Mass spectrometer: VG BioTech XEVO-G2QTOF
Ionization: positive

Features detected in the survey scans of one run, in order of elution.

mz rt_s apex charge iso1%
142.957 72 1.4e2 - -
163.940 72 1.3e2 - -
242.983 72 1.2e2 - -
175.021 72 4.3e2 - -
405.007 72 2.2e2 - -
185.949 72 1.4e2 - -
263.958 73 3.1e2 - -
193.930 73 2.8e2 - -
171.032 73 2.2e2 - -
619.978 73 1.7e2 - -
172.060 73 1.3e2 - -
349.957 73 1.2e2 - -
166.084 73 1.2e2 - -
256.082 73 3.4e2 - -
128.070 73 3.3e2 - -
124.036 73 2.1e2 - -
278.008 73 1.4e2 - -
184.985 73 1.3e2 - -
72.081 73 3.8e2 - -
231.967 73 1.5e2 - -
275.994 74 2.8e2 - -
277.973 74 2.3e2 - -
114.971 74 1.6e2 - -
175.074 74 1.6e2 - -
147.929 74 1.6e2 - -
281.052 74 1.2e2 - -
145.048 74 1.2e2 - -
379.968 74 1.7e2 - -
179.935 74 1.4e2 - -
201.959 75 4.0e2 - -
187.941 75 1.7e2 - -
343.921 75 1.7e2 - -
173.963 75 1.4e2 - -
260.973 75 1.3e2 - -
206.962 75 1.3e2 - -
335.978 75 4.1e2 - -
381.080 75 3.1e2 - -
118.089 75 2.7e2 - -
109.029 75 1.5e2 - -
130.087 75 1.3e2 - -
143.956 75 1.3e2 - -
219.100 76 2.1e2 - -
230.987 76 2.0e2 - -
135.946 76 3.3e2 - -
147.034 76 1.9e2 - -
264.962 76 1.9e2 - -
118.943 76 1.9e2 - -
299.936 76 1.8e2 - -
287.979 76 1.6e2 - -
382.021 76 1.5e2 - -
394.992 76 1.2e2 - -
148.059 77 3.3e2 - -
98.981 77 2.1e2 - -
145.050 77 1.9e2 - -
344.922 77 1.4e2 - -
277.977 77 1.3e2 - -
160.097 77 2.6e2 - -
175.027 77 2.2e2 - -
166.085 77 2.2e2 - -
186.958 77 1.6e2 - -
307.090 78 4.0e2 - -
115.037 78 3.4e2 - -
233.945 78 3.0e2 - -
242.980 78 1.8e2 - -
133.033 78 1.7e2 - -
145.966 78 1.5e2 - -
159.964 80 1.5e2 - -
177.042 80 1.5e2 - -
405.016 80 1.5e2 - -
140.007 80 1.3e2 - -
176.087 81 1.5e2 - -
184.980 81 1.4e2 - -
130.970 81 4.0e2 - -
277.030 81 3.2e2 - -
343.915 81 2.7e2 - -
263.009 81 2.2e2 - -
438.980 81 1.7e2 - -
130.020 81 1.6e2 - -
104.053 81 1.4e2 - -
393.991 82 4.5e2 - -
133.028 82 2.8e2 - -
245.061 82 2.2e2 - -
336.951 82 1.7e2 - -
348.070 82 1.5e2 - -
299.932 82 1.4e2 - -
182.082 82 1.4e2 - -
344.136 82 1.4e2 - -
117.934 82 1.3e2 - -
180.050 82 2.1e2 - -
181.048 82 2.0e2 - -
155.972 82 1.8e2 - -
130.963 83 3.1e2 - -
205.946 83 1.7e2 - -
458.983 83 1.4e2 - -
340.078 83 1.2e2 - -
335.936 83 3.8e2 - -
251.068 83 3.4e2 - -
143.959 83 1.7e2 - -
381.083 83 1.2e2 - -
198.145 84 3.2e2 - -
